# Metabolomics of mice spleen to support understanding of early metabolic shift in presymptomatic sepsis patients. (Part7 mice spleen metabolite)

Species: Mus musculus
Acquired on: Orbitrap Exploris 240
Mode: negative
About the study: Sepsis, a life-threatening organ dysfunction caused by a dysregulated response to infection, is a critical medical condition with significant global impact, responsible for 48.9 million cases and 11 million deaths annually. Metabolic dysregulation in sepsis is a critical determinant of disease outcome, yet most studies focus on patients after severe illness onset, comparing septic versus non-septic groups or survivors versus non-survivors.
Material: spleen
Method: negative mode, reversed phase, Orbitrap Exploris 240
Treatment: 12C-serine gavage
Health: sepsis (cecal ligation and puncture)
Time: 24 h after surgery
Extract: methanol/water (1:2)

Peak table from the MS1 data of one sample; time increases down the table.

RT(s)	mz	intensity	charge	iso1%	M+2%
12	104.929	4.7e4	-	-	-
12	340.854	4.6e4	-	-	-
12	147.939	4.5e4	-	-	-
12	525.808	4.2e4	-	-	-
12	509.797	3.7e4	-	-	-
13	494.790	1.4e5	1	22	48
13	349.868	9.9e4	-	-	-
13	330.887	8.9e4	-	-	-
13	145.941	8.4e4	-	-	-
13	121.913	8.1e4	-	-	-
13	184.957	8.0e4	-	-	-
13	362.875	7.6e4	-	-	-
13	138.907	6.9e4	-	-	-
13	335.862	6.3e4	-	-	-
13	611.717	6.0e4	-	-	-
13	100.953	5.3e4	-	-	-
13	420.790	5.0e4	1	35	-
13	339.838	4.5e4	-	-	-
13	316.870	4.3e4	-	-	-
13	321.872	4.2e4	-	-	-
13	280.869	4.0e4	-	-	-
14	307.856	2.4e5	-	-	-
14	136.910	2.2e5	-	-	-
14	326.830	2.2e5	-	-	-
14	308.864	2.2e5	-	-	-
14	144.943	1.6e5	-	-	-
14	100.905	1.0e5	-	-	-
14	554.720	9.3e4	1	19	49
14	328.827	9.1e4	-	-	-
14	482.790	8.0e4	1	32	68
14	207.919	7.9e4	-	-	-
14	100.904	7.7e4	-	-	-
14	334.864	6.9e4	-	-	-
14	189.932	6.3e4	-	-	-
14	408.789	5.6e4	-	-	-
14	262.858	5.3e4	-	-	-
14	92.920	5.2e4	-	-	-
14	252.830	5.1e4	-	-	-
14	163.929	5.1e4	-	-	-
14	263.866	4.8e4	-	-	-
14	342.871	4.1e4	-	-	-
14	142.897	3.8e4	-	-	-
14	316.801	3.6e4	-	-	-
14	153.900	4.6e4	-	-	-
14	203.906	4.5e4	-	-	-
14	297.827	3.9e4	-	-	-
14	476.818	3.8e4	-	-	-
15	159.887	7.5e4	-	-	-
15	298.835	6.3e4	-	-	-
15	253.773	3.7e4	-	-	-
16	232.764	2.1e5	-	-	-
16	138.860	1.0e5	-	-	-
16	200.933	9.3e4	-	-	-
16	188.933	7.8e4	-	-	-
16	236.759	6.0e4	-	-	-
16	270.866	5.3e4	-	-	-
16	215.926	5.2e4	-	-	-
17	234.761	1.3e5	-	-	-
17	230.766	1.2e5	-	-	-
17	161.885	4.8e4	-	-	-
17	343.870	4.2e4	-	-	-
17	210.884	6.2e4	-	-	-
17	255.770	4.8e4	-	-	-
18	178.880	6.9e4	-	-	-
18	562.728	4.7e4	-	-	-
19	142.947	5.3e4	-	-	-
20	199.936	7.4e4	-	-	-
21	461.795	1.3e5	-	-	-
21	416.797	8.3e4	1	26	49
21	453.786	8.3e4	-	-	-
21	159.869	1.1e5	-	-	-
23	154.947	1.7e5	-	-	-
24	172.937	4.6e4	-	-	-
26	197.940	1.1e5	-	-	-
29	155.910	7.0e4	-	-	-
32	187.874	2.6e5	-	-	-
32	116.928	2.4e5	-	-	-
32	163.847	2.0e5	-	-	-
32	161.850	1.9e5	-	-	-
32	133.907	1.3e5	-	-	-
32	144.923	1.2e5	-	-	-
32	463.794	1.2e5	-	-	-
32	123.878	1.1e5	-	-	-
32	85.947	9.2e4	-	-	-
32	119.908	7.9e4	-	-	-
32	130.937	4.2e4	-	-	-
32	115.921	3.7e4	-	-	-
32	143.884	1.0e5	-	-	-
32	195.907	4.5e4	-	-	-
33	315.864	1.2e5	-	-	-
33	103.920	6.2e4	-	-	-
39	352.853	7.1e4	-	-	-
42	219.863	2.1e5	-	-	-
42	153.913	2.0e5	-	-	-
42	189.871	1.7e5	-	-	-
42	129.867	1.7e5	-	-	-
42	173.926	1.3e5	-	-	-
42	238.875	1.1e5	-	-	-
42	210.879	7.2e4	-	-	-
42	145.881	7.2e4	-	-	-
42	165.844	6.6e4	-	-	-
42	119.908	5.0e4	-	-	-
42	101.934	4.4e4	-	-	-
42	126.874	4.2e4	-	-	-
43	171.879	5.5e4	-	-	-
43	68.996	2.7e5	-	-	-
43	309.856	4.4e4	-	-	-
44	257.819	4.5e4	-	-	-
45	255.822	4.6e4	-	-	-
46	91.912	1.1e5	-	-	-
46	169.907	7.2e4	-	-	-
47	123.902	1.9e5	-	-	-
47	213.873	1.3e5	-	-	-
47	136.902	5.4e4	-	-	-
47	240.872	4.2e4	-	-	-
47	283.856	3.8e4	-	-	-
48	209.834	1.5e5	-	-	-
48	133.907	1.2e5	-	-	-
48	228.846	5.1e4	-	-	-
48	195.811	4.5e4	-	-	-
48	265.890	7.3e4	-	-	-
48	242.887	6.4e4	-	-	-
49	141.912	4.9e4	-	-	-
51	252.916	8.5e4	-	-	-
51	197.808	6.6e4	-	-	-
51	116.929	2.4e5	-	-	-
51	148.879	9.9e4	-	-	-
51	293.885	8.6e4	-	-	-
51	122.894	5.9e4	-	-	-
53	102.934	9.0e4	-	-	-
54	199.899	2.5e5	-	-	-
54	145.941	5.6e4	-	-	-
54	87.925	4.6e4	-	-	-
55	136.910	2.8e5	-	-	-
55	126.881	2.7e5	-	-	-
55	239.903	2.6e5	-	-	-
55	170.871	2.2e5	-	-	-
55	123.902	1.9e5	-	-	-
55	326.830	1.2e5	1	12	33
55	257.914	1.2e5	-	-	-
55	196.941	1.2e5	-	-	-
55	153.900	9.4e4	-	-	-
55	138.907	9.1e4	-	-	-
55	349.868	8.2e4	-	-	-
55	207.919	7.5e4	-	-	-
55	163.929	7.5e4	-	-	-
55	308.864	6.8e4	-	-	-
55	498.785	6.4e4	-	-	-
55	215.926	6.3e4	-	-	-
55	151.897	5.6e4	-	-	-
55	146.931	5.5e4	-	-	-
55	138.860	5.4e4	-	-	-
55	149.887	5.2e4	-	-	-
55	258.916	5.1e4	-	-	-
55	228.960	5.0e4	-	-	-
55	342.871	5.0e4	-	-	-
55	335.862	4.8e4	-	-	-
55	195.913	4.4e4	-	-	-
55	270.866	4.2e4	-	-	-
55	334.864	4.0e4	-	-	-
55	172.938	3.9e4	-	-	-
55	455.759	3.8e4	-	-	-
55	298.835	3.6e4	-	-	-
56	92.920	6.4e4	-	-	-
56	212.882	5.6e4	-	-	-
56	238.858	5.0e4	-	-	-
56	219.845	1.6e5	-	-	-
56	334.838	1.2e5	-	-	-
56	221.842	1.0e5	-	-	-
57	89.024	2.4e5	1	5	-
57	336.835	5.6e4	-	-	-
58	229.874	2.8e5	-	-	-
58	223.902	1.5e5	-	-	-
58	128.878	1.5e5	-	-	-
58	172.868	1.4e5	-	-	-
58	187.861	1.1e5	-	-	-
58	231.871	1.0e5	-	-	-
58	164.836	9.9e4	-	-	-
58	183.848	8.8e4	-	-	-
58	275.919	7.9e4	-	-	-
58	246.965	6.9e4	-	-	-
58	210.885	6.8e4	-	-	-
58	248.887	6.5e4	-	-	-
58	193.877	5.9e4	-	-	-
58	159.894	5.0e4	-	-	-
58	203.906	3.8e4	-	-	-
58	274.960	3.6e4	-	-	-
58	189.858	8.5e4	-	-	-
58	185.845	5.3e4	-	-	-
58	275.880	5.2e4	-	-	-
59	208.977	3.9e4	-	-	-
60	220.909	7.7e4	-	-	-
60	157.863	5.0e4	-	-	-
60	342.824	4.4e4	-	-	-
60	159.860	3.8e4	-	-	-
60	332.796	3.7e4	-	-	-
61	179.936	2.7e5	-	-	-
61	178.949	2.1e5	-	-	-
61	434.868	2.1e5	1	19	22
61	233.931	2.0e5	-	-	-
61	143.935	1.9e5	-	-	-
61	294.880	1.5e5	1	28	44
61	548.851	1.4e5	-	-	-
61	306.869	1.3e5	-	-	-
61	275.906	1.3e5	-	-	-
61	312.903	1.1e5	-	-	-
61	450.843	9.2e4	-	-	-
61	116.986	8.7e4	-	-	-
61	365.884	8.2e4	-	-	-
61	273.193	7.7e4	-	-	-
61	205.936	7.4e4	-	-	-
61	303.913	7.3e4	-	-	-
61	305.910	7.0e4	-	-	-
61	386.939	6.4e4	-	-	-
61	260.919	6.4e4	-	-	-
61	118.966	6.2e4	-	-	-
61	289.949	6.1e4	-	-	-
61	161.926	6.1e4	-	-	-
61	405.864	6.1e4	-	-	-
61	117.936	6.1e4	-	-	-
61	325.881	6.1e4	-	-	-
61	276.876	5.9e4	-	-	-
61	317.886	5.3e4	-	-	-
61	102.911	4.3e4	-	-	-
61	308.906	4.0e4	-	-	-
61	328.894	3.7e4	-	-	-
62	136.872	2.1e5	-	-	-
62	134.875	1.9e5	-	-	-
62	302.874	1.8e5	-	-	-
62	144.904	1.0e5	-	-	-
62	180.862	1.0e5	-	-	-
62	306.907	1.0e5	-	-	-
62	248.904	8.8e4	-	-	-
62	110.943	6.1e4	-	-	-
62	188.894	5.8e4	-	-	-
62	154.933	5.6e4	-	-	-
62	182.860	5.4e4	-	-	-
62	100.914	5.3e4	-	-	-
62	140.868	4.9e4	-	-	-
62	305.872	4.5e4	-	-	-
62	138.871	4.4e4	-	-	-
62	278.874	4.0e4	-	-	-
62	190.889	3.6e4	-	-	-
62	168.836	1.8e5	-	-	-
62	172.830	1.7e5	-	-	-
62	178.865	7.3e4	-	-	-
62	138.869	6.7e4	-	-	-
62	152.978	6.6e4	-	-	-
62	466.817	4.7e4	-	-	-
63	170.833	2.8e5	-	-	-
63	625.187	1.5e5	-	-	-
63	232.932	5.5e4	-	-	-
64	282.157	4.1e4	-	-	-
64	84.991	6.3e4	-	-	-
65	121.913	2.6e5	-	-	-
65	192.929	5.2e4	-	-	-
66	159.869	1.9e5	-	-	-
66	202.120	1.5e5	-	-	-
66	176.936	1.4e5	-	-	-
66	196.894	8.7e4	-	-	-
66	214.892	5.1e4	-	-	-
66	258.038	2.5e5	-	-	-
66	102.957	2.0e5	-	-	-
66	289.033	1.7e5	-	-	-
67	244.963	1.3e5	-	-	-
67	239.016	1.3e5	-	-	-
67	138.860	1.2e5	-	-	-
67	180.900	8.9e4	-	-	-
67	111.009	7.9e4	-	-	-
68	74.025	2.5e5	-	-	-
68	179.056	2.0e5	-	-	-
68	229.012	1.9e5	-	-	-
68	129.019	1.8e5	-	-	-
68	179.842	1.8e5	-	-	-
68	88.040	1.7e5	-	-	-
68	220.814	1.4e5	-	-	-
68	203.844	1.4e5	-	-	-
68	115.004	1.3e5	-	-	-
68	201.071	1.3e5	-	-	-
68	177.845	1.2e5	-	-	-
68	218.817	1.2e5	-	-	-
68	157.863	1.1e5	-	-	-
68	171.006	9.1e4	-	-	-
68	96.960	8.4e4	-	-	-
68	87.009	7.9e4	-	-	-
68	181.838	7.6e4	-	-	-
68	203.087	7.2e4	-	-	-
68	147.030	2.9e5	-	-	-
68	217.866	2.5e5	-	-	-
68	273.157	2.4e5	-	-	-
68	178.815	2.2e5	-	-	-
68	113.036	2.1e5	-	-	-
68	79.957	1.5e5	-	-	-
68	125.007	1.4e5	-	-	-
68	193.035	1.3e5	-	-	-
68	272.959	6.1e4	-	-	-
68	203.074	5.5e4	-	-	-
68	129.867	4.8e4	-	-	-
69	246.146	2.7e5	-	-	-
69	215.869	2.7e5	-	-	-
69	260.125	2.7e5	-	-	-
69	307.074	2.3e5	-	-	-
69	221.926	1.3e5	-	-	-
69	176.817	1.2e5	-	-	-
69	259.816	1.2e5	-	-	-
69	242.115	1.1e5	-	-	-
69	219.846	9.3e4	-	-	-
69	300.049	8.2e4	-	-	-
69	268.930	5.1e4	-	-	-
70	186.934	2.1e5	-	-	-
70	189.940	2.0e5	-	-	-
70	141.936	1.8e5	-	-	-
70	183.848	1.8e5	-	-	-
70	366.109	1.6e5	-	-	-
70	310.941	1.2e5	-	-	-
70	185.845	1.0e5	-	-	-
70	158.931	6.9e4	-	-	-
70	108.013	6.4e4	-	-	-
70	162.849	5.6e4	-	-	-
70	162.832	5.2e4	-	-	-
70	223.900	5.1e4	-	-	-
70	203.937	4.6e4	-	-	-
70	179.910	4.4e4	-	-	-
70	196.029	2.5e5	-	-	-
70	172.830	1.5e5	-	-	-
70	339.838	1.2e5	1	20	-
70	245.089	1.2e5	-	-	-
70	299.919	1.1e5	-	-	-
70	177.913	1.0e5	-	-	-
70	211.084	9.1e4	-	-	-
70	181.029	8.5e4	-	-	-
70	249.880	7.1e4	-	-	-
70	170.871	5.7e4	-	-	-
70	174.828	5.0e4	-	-	-
71	189.858	2.4e5	-	-	-
71	225.897	1.2e5	-	-	-
71	248.108	8.3e4	-	-	-
71	238.051	6.7e4	-	-	-
72	243.924	2.3e5	-	-	-
72	207.947	2.2e5	-	-	-
72	127.051	1.8e5	-	-	-
72	262.973	1.1e5	-	-	-
72	248.922	1.1e5	-	-	-
72	285.990	6.2e4	-	-	-
72	274.998	4.0e4	-	-	-
72	258.979	2.0e5	-	-	-
72	255.110	2.0e5	-	-	-
72	124.991	1.5e5	-	-	-
72	156.078	1.4e5	-	-	-
72	316.001	1.4e5	-	-	-
72	184.073	1.1e5	-	-	-
72	101.072	1.0e5	-	-	-
72	269.995	8.8e4	-	-	-
72	113.072	7.9e4	-	-	-
72	298.114	6.4e4	-	-	-
72	217.976	6.0e4	-	-	-
72	174.102	6.0e4	-	-	-
72	163.025	3.9e4	-	-	-
73	282.121	1.0e5	-	-	-
73	181.072	8.6e4	-	-	-
73	154.015	6.9e4	-	-	-
73	273.030	6.0e4	-	-	-
73	133.014	4.7e4	-	-	-
73	374.077	4.1e4	-	-	-
74	367.105	2.7e5	1	14	-
74	233.930	2.6e5	-	-	-
74	245.971	2.1e5	-	-	-
74	217.048	2.0e5	-	-	-
74	347.019	1.9e5	-	-	-
74	151.077	1.7e5	-	-	-
74	346.011	1.4e5	-	-	-
74	142.944	1.2e5	-	-	-
74	253.050	7.2e4	-	-	-
74	161.046	5.6e4	-	-	-
74	71.014	5.3e4	-	-	-
74	253.979	5.3e4	-	-	-
74	187.953	5.2e4	-	-	-
74	113.024	5.1e4	-	-	-
74	319.984	4.2e4	-	-	-
74	187.951	4.2e4	-	-	-
74	235.942	2.3e5	-	-	-
74	259.105	2.0e5	-	-	-
74	306.969	9.4e4	-	-	-
74	268.105	9.1e4	-	-	-
74	237.939	7.5e4	-	-	-
74	118.993	7.1e4	-	-	-
75	226.801	2.6e5	-	-	-
75	316.739	6.4e4	-	-	-
75	228.799	4.9e4	-	-	-
76	247.057	2.5e5	1	10	-
76	260.137	2.5e5	1	9	-
76	229.047	2.0e5	-	-	-
76	209.909	1.4e5	-	-	-
76	339.838	1.3e5	-	-	-
76	275.054	8.7e4	-	-	-
76	283.105	6.9e4	-	-	-
76	288.132	4.9e4	-	-	-
76	341.835	4.6e4	-	-	-
76	246.874	2.6e5	-	-	-
76	157.845	2.0e5	-	-	-
